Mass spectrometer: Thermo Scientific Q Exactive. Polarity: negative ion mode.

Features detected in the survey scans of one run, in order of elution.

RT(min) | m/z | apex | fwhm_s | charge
17.18 | 610.936 | 2.8e5 | 6 | -
17.18 | 121.014 | 2.4e5 | 13 | -
17.18 | 180.041 | 2.0e5 | 9 | -
17.18 | 245.997 | 1.8e5 | 16 | -
17.18 | 74.024 | 1.6e5 | 5 | -
17.19 | 591.971 | 2.3e5 | 13 | -
17.19 | 130.060 | 1.6e5 | 18 | -
17.19 | 329.175 | 1.2e5 | 15 | -
17.19 | 203.033 | 9.7e4 | 4 | -
17.20 | 778.935 | 2.7e5 | 12 | -
17.20 | 575.988 | 2.2e5 | 10 | -
17.20 | 614.958 | 2.2e5 | 12 | -
17.20 | 900.929 | 1.1e5 | 6 | -
17.21 | 716.042 | 3.5e5 | 4 | -
17.21 | 688.945 | 3.3e5 | 6 | -
17.21 | 120.017 | 3.1e5 | 14 | -
17.21 | 428.014 | 2.6e5 | 15 | -
17.21 | 770.948 | 2.4e5 | 4 | -
17.21 | 120.020 | 2.4e5 | 12 | -
17.21 | 180.038 | 2.2e5 | 6 | -
17.21 | 510.016 | 1.8e5 | 23 | -
17.21 | 430.983 | 1.6e5 | 6 | -
17.21 | 410.003 | 1.6e5 | 7 | -
17.21 | 462.938 | 1.5e5 | 3 | -
17.21 | 247.106 | 1.5e5 | 7 | -
17.21 | 533.949 | 1.4e5 | 3 | -
17.21 | 141.235 | 1.3e5 | 4 | -
17.22 | 561.975 | 3.1e5 | 7 | -
17.22 | 442.964 | 2.8e5 | 7 | -
17.22 | 568.986 | 2.8e5 | 15 | -
17.22 | 464.471 | 2.4e5 | 6 | -
17.22 | 660.955 | 1.9e5 | 7 | -
17.22 | 682.938 | 1.8e5 | 12 | -
17.22 | 744.911 | 1.8e5 | 3 | -
17.22 | 374.006 | 1.6e5 | 5 | -
17.23 | 676.965 | 3.4e5 | 6 | -
17.23 | 396.972 | 2.7e5 | 29 | -
17.23 | 263.148 | 2.5e5 | 17 | -
17.23 | 495.947 | 2.4e5 | 10 | -
17.23 | 522.954 | 2.0e5 | 8 | -
